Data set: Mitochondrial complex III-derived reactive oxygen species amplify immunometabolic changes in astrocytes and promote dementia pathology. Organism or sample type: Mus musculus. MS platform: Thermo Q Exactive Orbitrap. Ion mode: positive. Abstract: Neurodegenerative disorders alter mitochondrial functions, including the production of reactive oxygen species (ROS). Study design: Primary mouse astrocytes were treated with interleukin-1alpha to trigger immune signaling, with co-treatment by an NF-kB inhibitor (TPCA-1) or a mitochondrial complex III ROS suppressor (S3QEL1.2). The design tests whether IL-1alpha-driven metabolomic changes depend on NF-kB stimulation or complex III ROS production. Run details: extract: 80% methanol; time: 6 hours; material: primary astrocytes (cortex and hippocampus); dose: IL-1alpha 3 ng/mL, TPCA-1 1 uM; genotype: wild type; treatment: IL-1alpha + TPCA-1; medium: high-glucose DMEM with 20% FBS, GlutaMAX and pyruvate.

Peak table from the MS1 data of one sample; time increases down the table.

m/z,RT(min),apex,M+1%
156.071,11.89,4.8e4,-
301.016,11.89,4.1e4,-
244.079,11.91,3.9e5,9
206.152,11.91,2.6e5,-
220.003,11.91,2.0e5,-
299.121,11.91,1.1e5,-
467.126,11.91,8.3e4,-
304.087,11.91,7.6e4,-
375.053,11.91,7.1e4,-
144.102,11.91,6.8e4,-
216.066,11.91,5.4e4,-
160.097,11.91,4.1e4,-
342.043,11.91,3.2e4,-
105.042,11.93,3.9e5,-
262.103,11.93,3.5e5,-
305.027,11.93,2.6e5,-
178.071,11.93,2.3e5,-
344.058,11.93,1.9e5,16
325.092,11.93,1.3e5,-
380.111,11.93,1.2e5,-
290.145,11.93,7.0e4,-
156.070,11.93,6.3e4,-
383.115,11.93,5.9e4,-
322.025,11.93,5.9e4,-
477.026,11.93,5.9e4,-
284.085,11.93,5.6e4,-
391.101,11.93,5.5e4,-
179.982,11.93,5.3e4,-
442.035,11.93,5.1e4,-
191.139,11.93,4.8e4,-
161.992,11.93,4.2e4,-
140.107,11.93,3.1e4,-
91.058,11.93,2.9e4,-
147.113,11.95,3.7e5,-
260.052,11.95,3.4e5,-
195.003,11.95,3.1e5,-
205.035,11.95,3.1e5,-
314.039,11.95,2.8e5,-
424.064,11.95,2.6e5,-
336.021,11.95,1.9e5,-
202.071,11.95,1.3e5,-
97.039,11.95,1.1e5,-
185.990,11.95,1.0e5,-
343.011,11.95,9.4e4,-
259.128,11.95,8.9e4,-
290.084,11.95,8.9e4,-
224.052,11.95,8.0e4,-
265.043,11.95,7.4e4,-
353.113,11.95,7.2e4,-
166.107,11.95,6.7e4,-
118.082,11.95,6.5e4,-
477.042,11.95,6.3e4,-
120.966,11.95,6.0e4,-
377.035,11.95,5.7e4,-
443.082,11.95,5.7e4,-
198.097,11.95,5.7e4,-
402.991,11.95,5.7e4,-
284.052,11.95,5.5e4,-
401.071,11.95,5.5e4,-
221.084,11.95,5.2e4,-
143.023,11.95,4.7e4,-
335.134,11.95,4.5e4,-
185.164,11.95,4.5e4,-
94.045,11.95,4.1e4,-
334.124,11.95,3.4e4,-
133.061,11.95,3.1e4,-
194.117,11.97,2.4e5,-
140.010,11.97,2.4e5,-
198.087,11.97,1.6e5,-
98.984,11.97,1.4e5,-
455.058,11.97,9.9e4,-
190.047,11.97,9.1e4,-
216.984,11.97,7.5e4,-
289.161,11.97,7.1e4,-
327.008,11.97,6.6e4,-
358.003,11.97,5.8e4,-
393.297,11.97,5.6e4,-
156.066,11.97,5.1e4,-
485.077,11.97,4.7e4,-
282.034,11.97,4.5e4,-
137.065,11.97,4.3e4,-
209.059,11.97,4.3e4,-
102.066,11.97,4.3e4,-
228.097,11.97,4.1e4,-
281.134,11.97,3.6e4,-
84.057,11.97,3.3e4,-
175.119,11.99,3.9e5,-
508.170,11.99,3.0e5,24
187.071,11.99,1.4e5,-
314.095,11.99,1.1e5,-
490.163,11.99,4.7e4,-
257.074,11.99,4.5e4,-
82.048,11.99,4.0e4,-
224.066,11.99,3.8e4,-
161.128,11.99,3.7e4,-
180.086,12.01,1.9e5,-
176.066,12.01,1.8e5,-
132.065,12.01,1.7e5,-
198.037,12.01,1.2e5,-
118.082,12.01,5.1e4,-
264.107,12.01,3.9e4,-
492.125,12.03,4.2e5,19
569.055,12.03,1.2e5,-
134.027,12.03,5.8e4,-
97.076,12.03,5.4e4,-
217.081,12.03,4.7e4,-
152.082,12.03,3.9e4,-
147.082,12.03,3.6e4,-
170.081,12.03,3.6e4,-
224.128,12.03,3.4e4,-
191.066,12.05,3.9e5,-
375.043,12.05,2.2e5,-
494.080,12.05,1.1e5,-
184.082,12.05,8.5e4,-
406.038,12.05,7.8e4,-
413.028,12.05,6.3e4,-
264.039,12.05,6.2e4,-
270.148,12.05,5.0e4,-
508.099,12.05,4.6e4,-
255.064,12.05,4.4e4,-
255.097,12.05,4.2e4,-
184.084,12.05,3.8e4,-
99.074,12.05,3.8e4,-
564.097,12.07,2.8e5,-
468.182,12.07,1.9e5,-
414.075,12.07,9.9e4,-
384.056,12.07,8.4e4,-
780.089,12.07,6.1e4,-
136.048,12.07,5.9e4,-
267.097,12.07,5.3e4,-
176.055,12.07,4.9e4,-
207.081,12.07,4.7e4,-
184.180,12.07,4.2e4,-
161.092,12.07,4.0e4,-
127.050,12.07,3.9e4,-
445.060,12.09,3.8e5,-
182.081,12.09,1.8e5,-
162.112,12.09,1.4e5,-
195.016,12.09,1.2e5,-
434.110,12.09,1.1e5,-
204.123,12.09,1.1e5,-
775.132,12.09,9.7e4,-
199.001,12.09,9.0e4,-
483.045,12.09,7.6e4,-
845.150,12.09,7.0e4,-
340.123,12.09,6.8e4,-
661.054,12.09,6.6e4,-
143.081,12.09,5.6e4,-
120.081,12.09,5.6e4,-
586.080,12.09,5.1e4,-
260.114,12.09,4.9e4,-
248.169,12.09,4.7e4,-
140.107,12.09,4.4e4,-
122.995,12.09,4.3e4,-
446.127,12.09,4.0e4,-
263.049,12.09,3.6e4,-
759.635,12.09,3.5e4,-
216.014,12.11,3.6e5,-
639.071,12.11,3.1e5,21
519.126,12.11,2.3e5,16
395.108,12.11,2.0e5,-
150.058,12.11,1.9e5,-
325.101,12.11,1.3e5,-
656.097,12.11,1.2e5,-
194.032,12.11,9.2e4,-
430.040,12.11,9.0e4,-
850.106,12.11,9.0e4,-
133.105,12.11,6.5e4,-
188.091,12.11,6.3e4,-
195.036,12.11,5.6e4,-
227.060,12.11,5.4e4,-
343.112,12.11,5.4e4,-
120.055,12.11,5.4e4,-
285.120,12.11,5.0e4,-
181.028,12.11,4.8e4,-
117.102,12.11,4.6e4,-
140.082,12.11,4.2e4,-
181.014,12.11,3.2e4,-
213.040,12.13,3.1e5,-
290.020,12.13,2.5e5,-
315.079,12.13,2.3e5,-
491.032,12.13,1.4e5,-
250.092,12.13,8.9e4,-
275.038,12.13,7.3e4,-
249.999,12.13,6.5e4,-
118.090,12.13,5.7e4,-
452.132,12.13,5.0e4,-
262.139,12.13,4.9e4,-
151.061,12.13,4.3e4,-
815.692,12.13,3.7e4,-
168.076,12.13,3.5e4,-
450.018,12.15,1.4e5,-
826.188,12.15,1.2e5,33
212.034,12.15,1.2e5,-
316.065,12.15,8.2e4,-
237.996,12.15,7.8e4,-
270.096,12.15,7.3e4,-
535.094,12.15,6.4e4,-
336.087,12.15,5.5e4,-
960.140,12.15,4.6e4,-
172.096,12.15,4.3e4,-
202.107,12.15,4.2e4,-
325.042,12.15,4.1e4,-
226.073,12.15,3.9e4,-
373.321,12.15,3.8e4,-
616.044,12.17,9.0e4,-
510.026,12.17,8.8e4,-
441.145,12.17,7.4e4,-
285.069,12.17,5.7e4,-
304.161,12.17,5.5e4,-
732.607,12.17,4.6e4,-
819.123,12.19,4.0e5,34
306.118,12.19,2.8e5,-
841.104,12.19,1.5e5,-
263.087,12.19,1.3e5,-
217.129,12.19,4.4e4,-
319.149,12.19,4.2e4,-
305.047,12.19,4.0e4,-
273.144,12.19,3.5e4,-
704.576,12.19,3.5e4,-
189.123,12.19,3.3e4,-
291.154,12.21,3.5e5,12
263.123,12.21,3.4e5,12
112.050,12.21,1.3e5,-
271.035,12.21,8.9e4,-
314.084,12.21,8.7e4,-
637.136,12.21,8.6e4,-
931.137,12.21,4.5e4,-
787.666,12.21,4.4e4,-
94.052,12.21,3.6e4,-
422.035,12.23,3.9e5,13
405.008,12.23,2.8e5,-
381.149,12.23,1.7e5,-
749.106,12.23,1.6e5,30
296.097,12.23,1.2e5,-
652.052,12.23,1.0e5,-
415.121,12.23,7.1e4,-
385.127,12.23,7.0e4,-
278.086,12.23,6.0e4,-
338.076,12.25,3.6e5,-
411.160,12.25,1.9e5,-
262.092,12.25,6.0e4,-
167.081,12.25,5.8e4,-
288.064,12.25,4.1e4,-
150.055,12.25,3.7e4,-
646.043,12.25,3.6e4,-
331.147,12.25,3.5e4,-
203.048,12.28,1.3e5,-
262.038,12.28,1.2e5,-
206.066,12.28,7.7e4,-
241.154,12.28,4.2e4,-
221.076,12.30,2.7e5,-
127.039,12.30,1.8e5,-
349.053,12.30,1.6e5,-
304.079,12.30,1.6e5,-
389.131,12.30,1.3e5,-
171.005,12.30,1.1e5,-
248.087,12.30,9.7e4,-
222.001,12.30,9.1e4,-
241.048,12.30,9.1e4,-
499.115,12.30,9.0e4,-
184.048,12.30,8.1e4,-
160.060,12.30,6.9e4,-
193.031,12.30,6.2e4,-
645.958,12.30,5.8e4,-
150.079,12.30,5.3e4,-
122.060,12.30,3.9e4,-
241.227,12.30,2.9e4,-
459.902,12.32,2.2e5,-
231.026,12.32,2.1e5,-
194.032,12.32,9.4e4,-
247.047,12.32,8.8e4,-
248.052,12.32,7.7e4,-
97.028,12.32,7.2e4,-
140.070,12.32,6.5e4,-
156.065,12.32,4.4e4,-
108.044,12.32,3.9e4,-
487.115,12.32,3.8e4,-
228.232,12.32,3.5e4,-
156.042,12.32,3.4e4,-
84.057,12.32,3.0e4,-
204.078,12.34,2.1e5,-
203.006,12.34,2.0e5,-
348.070,12.34,1.4e5,-
187.000,12.34,6.5e4,-
210.133,12.34,4.9e4,-
250.047,12.34,4.2e4,-
508.002,12.34,4.1e4,-
125.090,12.34,4.1e4,-
151.086,12.34,4.1e4,-
444.030,12.34,3.9e4,-
435.890,12.34,3.7e4,-
574.820,12.34,3.6e4,-
152.082,12.34,3.2e4,-
248.031,12.34,3.0e4,-
150.039,12.35,1.4e5,-
192.022,12.35,1.3e5,-
137.046,12.35,1.3e5,-
514.836,12.35,1.2e5,-
244.033,12.35,1.2e5,-
418.864,12.35,1.1e5,-
266.966,12.35,1.0e5,-
322.992,12.35,8.3e4,-
181.037,12.35,7.9e4,-
318.883,12.35,6.6e4,-
120.966,12.35,6.0e4,-
259.956,12.35,5.2e4,-
338.890,12.35,4.7e4,-
222.957,12.35,4.4e4,-
520.846,12.35,3.5e4,-
402.904,12.35,3.4e4,-
263.027,12.37,3.2e5,18
294.937,12.37,3.2e5,-
399.903,12.37,2.7e5,-
507.917,12.37,2.2e5,-
213.987,12.37,2.0e5,-
490.891,12.37,1.4e5,-
588.868,12.37,1.2e5,-
703.871,12.37,1.0e5,-
341.002,12.37,9.3e4,-
801.847,12.37,9.1e4,-
417.926,12.37,8.8e4,-
252.053,12.37,5.7e4,-
136.075,12.37,5.7e4,-
181.014,12.37,4.6e4,-
619.802,12.37,4.1e4,-
334.917,12.37,3.3e4,-
181.060,12.37,3.3e4,-
230.042,12.37,3.1e4,-
81.033,12.37,3.1e4,-
447.067,12.39,3.9e5,13
392.914,12.39,2.8e5,-
409.941,12.39,2.4e5,-
311.964,12.39,2.3e5,-
605.894,12.39,1.3e5,-
395.876,12.39,1.2e5,-
316.906,12.39,1.1e5,-
899.824,12.39,8.0e4,-
152.070,12.39,6.3e4,-
512.860,12.39,5.7e4,-
686.844,12.39,5.5e4,-
997.799,12.39,4.8e4,-
794.701,12.39,4.5e4,-
175.006,12.39,3.8e4,-
138.066,12.39,3.8e4,-
147.026,12.39,3.3e4,-
100.021,12.41,1.6e5,-
434.886,12.41,9.7e4,-
196.036,12.41,9.4e4,-
320.934,12.41,5.6e4,-
112.039,12.41,5.6e4,-
220.117,12.41,4.3e4,-
191.066,12.43,3.8e5,11
233.059,12.43,2.1e5,-
556.792,12.43,1.9e5,-
193.032,12.43,1.6e5,-
88.039,12.43,9.6e4,-
634.781,12.43,9.5e4,27
396.860,12.43,9.2e4,-
337.892,12.43,7.8e4,-
475.842,12.43,5.9e4,-
616.759,12.43,4.2e4,-
205.004,12.43,3.1e4,-
192.044,12.45,7.8e4,-
122.027,12.45,4.0e4,-
142.015,12.45,3.9e4,-
194.048,12.45,3.1e4,-
353.920,12.50,3.8e5,-
653.785,12.50,2.6e5,-
124.039,12.50,2.5e5,-
573.819,12.50,2.4e5,-
636.758,12.50,9.3e4,-
172.037,12.50,8.9e4,-
456.839,12.50,5.7e4,-
229.227,12.50,4.8e4,-
612.812,12.50,3.8e4,-
238.070,12.50,3.5e4,-
155.010,12.52,4.0e5,-
620.799,12.52,1.6e5,-
476.826,12.52,1.4e5,-
536.806,12.52,4.0e4,-
164.143,12.52,3.5e4,-
110.060,12.54,2.0e5,-
493.853,12.54,6.5e4,-
205.118,12.54,5.8e4,-
164.070,12.54,3.5e4,-
165.066,12.54,3.4e4,-
658.740,12.56,1.7e5,-
213.015,12.56,6.6e4,-
435.883,12.56,4.2e4,-
242.641,12.58,1.3e5,29
140.034,12.58,4.5e4,-
200.031,12.60,7.4e4,-
642.781,12.60,6.0e4,-
629.839,12.60,4.6e4,-
154.049,12.60,4.4e4,-
260.052,12.62,2.8e5,-
145.049,12.62,2.2e5,-
190.071,12.62,2.1e5,-
422.882,12.62,5.3e4,-
